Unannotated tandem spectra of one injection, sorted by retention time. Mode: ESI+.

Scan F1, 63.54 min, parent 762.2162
<pre>
* 620.6614 100
* 183.9897 88
* 283.0266 76
* 507.1285 72
* 505.1499 63
* 281.0187 56
* 431.1140 46
* 506.1479 46
* 282.0312 42
* 433.1002 28
* 432.0946 24
* 284.0082 22
* 621.6456 20
* 285.0049 18
* 504.2267 18
* 301.0414 18
* 430.1189 17
* 343.0007 17
</pre>

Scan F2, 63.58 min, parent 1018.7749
<pre>
* 1000.7598 100
* 960.7646 43
* 1001.8608 34
* 958.6979 22
* 388.0546 21
* 856.7636 21
* 836.7809 20
* 942.8785 15
* 898.9107 12
* 676.7790 12
* 956.9980 12
* 931.3301 11
* 428.2280 11
* 328.9836 10
* 406.2062 10
* 959.7339 10
* 962.6544 10
* 408.2497 10
</pre>

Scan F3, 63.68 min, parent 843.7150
<pre>
* 184.0063 100
* 825.8096 41
* 184.9936 23
* 658.7203 10
* 784.7442 9
* 785.7833 8
* 784.0515 8
* 186.0592 7
* 824.9012 6
* 719.8176 5
</pre>

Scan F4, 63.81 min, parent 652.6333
<pre>
* 634.7714 100
* 635.6792 28
* 633.7919 6
* 592.6834 5
* 617.5936 5
</pre>

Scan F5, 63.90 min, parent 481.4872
<pre>
* 425.6885 100
* 427.4442 82
* 149.1823 6
* 135.1543 6
* 195.2370 6
* 139.1544 6
* 322.3994 6
* 223.2784 6
* 167.1827 6
* 163.1865 5
* 252.3074 5
* 177.2224 5
* 209.2497 5
* 238.2946 5
* 266.3283 5
* 224.2806 5
* 237.2931 4
* 137.1789 4
</pre>

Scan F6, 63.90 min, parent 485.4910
<pre>
* 268.2412 100
* 471.2857 89
* 165.0515 87
* 174.1444 86
* 398.6860 83
* 471.6989 82
* 128.9500 77
* 96.0686 71
</pre>

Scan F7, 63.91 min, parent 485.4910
<pre>
* 467.4797 100
* 468.5184 43
* 411.4412 23
* 443.5114 12
* 295.2264 12
* 415.6592 11
* 483.4474 11
* 427.4441 10
* 424.8225 10
* 329.2253 8
* 373.3777 8
* 191.1739 8
* 369.2705 7
* 397.4858 7
* 413.3720 7
* 293.3170 7
* 325.3361 6
* 383.2822 6
</pre>

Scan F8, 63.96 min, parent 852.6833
<pre>
* 711.6972 100
* 184.0148 90
* 792.7415 80
* 793.7146 77
* 809.7132 9
* 791.8317 8
* 808.7212 7
* 653.6867 5
</pre>

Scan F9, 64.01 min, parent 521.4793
<pre>
* 503.5515 100
* 449.5522 30
* 504.5251 25
* 431.4922 16
* 471.5334 15
* 461.3239 13
* 485.5935 13
* 463.5154 11
* 479.5291 6
* 283.2688 5
* 263.2533 5
* 265.2610 4
* 462.5199 4
* 379.2676 4
* 489.7215 4
</pre>

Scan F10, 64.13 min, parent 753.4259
<pre>
* 379.4206 100
* 361.4284 36
* 340.0511 19
* 736.5005 18
* 735.8432 5
</pre>

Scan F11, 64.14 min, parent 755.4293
<pre>
* 379.4146 100
* 381.4247 78
* 738.2261 70
* 380.4391 60
* 361.4126 35
* 363.4122 28
* 342.0110 24
* 362.4177 23
* 340.0163 19
* 695.5610 19
* 341.0789 13
* 696.6479 10
* 736.7928 9
* 378.7618 7
* 711.5780 7
</pre>

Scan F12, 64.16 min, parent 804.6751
<pre>
* 183.9759 100
* 184.9437 18
* 680.6984 5
</pre>

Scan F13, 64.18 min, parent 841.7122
<pre>
* 184.0735 100
* 782.6317 18
* 658.6399 12
* 146.9821 5
</pre>

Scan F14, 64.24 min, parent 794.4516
<pre>
* 735.6431 100
* 751.6788 79
* 184.0219 32
* 653.6520 31
* 669.7734 11
* 521.5959 10
* 647.8055 8
* 734.7047 8
* 776.7798 8
* 777.7713 7
* 775.8030 6
* 609.7093 6
* 670.7683 6
* 611.6981 5
* 607.7064 5
* 696.7018 4
* 577.6824 4
* 427.4098 4
</pre>

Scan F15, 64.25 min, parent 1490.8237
<pre>
* 548.6256 100
* 900.4209 90
* 1308.1586 89
* 1272.9026 72
* 1033.1846 65
* 1473.2900 58
* 1447.0206 56
* 1368.1227 51
* 802.8297 50
* 899.5952 45
* 1405.9485 44
* 1386.6224 43
* 799.9106 41
* 833.4602 39
* 871.5850 39
* 810.7511 37
* 859.6108 37
* 1185.7776 33
</pre>

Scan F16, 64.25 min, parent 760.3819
<pre>
* 184.0026 100
* 619.6495 8
</pre>

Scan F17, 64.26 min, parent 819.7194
<pre>
* 184.0360 100
* 185.0302 27
* 801.8665 10
* 186.0226 9
</pre>

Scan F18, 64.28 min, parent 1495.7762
<pre>
* 871.5300 100
* 897.5485 91
* 1435.9369 86
* 1478.1993 85
* 1308.3997 76
* 1477.3085 75
* 923.6995 71
* 1410.0099 71
* 600.4565 55
* 1118.1976 53
* 1437.2281 53
* 1405.8143 52
* 501.3507 48
* 876.4922 46
* 893.7029 45
* 877.7917 45
* 879.7222 43
* 874.4501 43
</pre>

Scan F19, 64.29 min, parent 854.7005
<pre>
* 713.7003 100
* 184.0012 58
* 712.8417 16
* 711.7194 6
</pre>

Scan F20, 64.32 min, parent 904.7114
<pre>
* 184.0168 100
* 844.7357 20
* 763.8631 13
* 845.7886 11
* 592.6365 9
* 886.8761 7
* 721.7328 5
* 887.8115 5
* 185.0118 4
</pre>

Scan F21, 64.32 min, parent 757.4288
<pre>
* 697.7313 100
* 381.4490 85
* 739.8411 84
* 740.5739 77
* 698.7033 38
* 382.4425 36
* 738.9768 34
* 699.6217 32
* 342.1154 29
* 475.7520 29
* 391.4408 23
* 278.0391 21
* 343.2255 20
* 484.5490 19
* 193.2040 19
* 183.9873 19
* 305.2571 14
* 615.9207 12
</pre>

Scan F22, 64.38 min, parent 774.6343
<pre>
* 184.0074 100
* 633.6904 47
* 756.8428 5
</pre>

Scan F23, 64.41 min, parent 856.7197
<pre>
* 183.9975 100
* 838.8297 59
* 813.6660 57
* 715.7498 48
* 797.7057 36
* 184.9963 18
* 769.6066 16
* 796.7297 13
* 838.1663 11
* 798.6886 9
* 713.8056 8
* 676.8773 8
* 186.0805 6
* 634.7053 4
* 657.7512 4
</pre>

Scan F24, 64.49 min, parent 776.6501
<pre>
* 183.9788 100
* 591.6111 11
* 635.6726 6
* 392.3246 6
</pre>

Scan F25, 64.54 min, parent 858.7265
<pre>
* 815.6749 100
* 840.8208 26
* 673.7020 23
* 474.4297 20
* 717.8117 19
* 183.9911 16
* 816.6821 10
* 496.4236 9
* 735.7018 9
* 799.7020 9
* 841.7438 8
* 798.8095 7
* 771.6384 7
* 840.0911 6
* 659.7885 6
* 385.3836 5
* 483.2934 4
</pre>

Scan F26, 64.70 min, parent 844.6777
<pre>
* 183.9866 100
* 785.6830 30
* 659.6918 20
* 826.9292 7
* 703.7541 6
* 784.8299 4
</pre>

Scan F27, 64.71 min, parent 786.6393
<pre>
* 392.3675 100
* 474.4426 36
* 395.3959 36
* 364.3287 21
* 420.4028 21
* 768.7575 20
* 423.4505 10
* 184.0479 7
* 367.3922 6
* 645.7144 5
* 313.3172 4
</pre>

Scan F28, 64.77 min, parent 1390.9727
<pre>
* 1372.9888 100
* 1333.2043 29
* 871.8634 29
* 1330.3644 29
* 1373.9961 25
* 1137.8899 24
* 1249.6616 22
* 1356.8456 22
* 865.2310 20
* 728.5403 20
* 1036.7914 19
* 1197.2065 19
* 916.8331 18
* 1305.9967 17
* 1201.8851 17
* 830.6979 16
* 1189.1777 16
* 1318.2184 16
</pre>

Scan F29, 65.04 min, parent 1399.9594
<pre>
* 1381.7743 100
* 575.6252 52
* 852.6462 51
* 824.5813 44
* 851.6641 40
* 1340.2380 33
* 1356.2784 32
* 1382.5192 30
* 549.6355 29
* 573.7177 29
* 577.6207 25
* 877.7395 25
* 878.7406 25
* 825.4536 24
* 879.7418 23
* 850.6263 23
* 1142.7971 22
* 1359.8888 20
</pre>

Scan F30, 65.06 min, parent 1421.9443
<pre>
* 847.5458 100
* 849.5168 100
* 875.5549 69
* 821.5359 57
* 573.5715 37
* 575.5645 37
* 601.6123 24
* 547.5396 22
* 873.5942 7
* 829.4807 5
* 823.6316 5
* 831.5607 4
</pre>

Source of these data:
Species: Homo sapiens
Mass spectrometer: LTQ Orbitrap Velos
Method: lipidomics, positive mode
Material: Calu-3 2B4 cells
Time: 3 hours
Treatment: MERS-CoV delta4b mutant infection
Data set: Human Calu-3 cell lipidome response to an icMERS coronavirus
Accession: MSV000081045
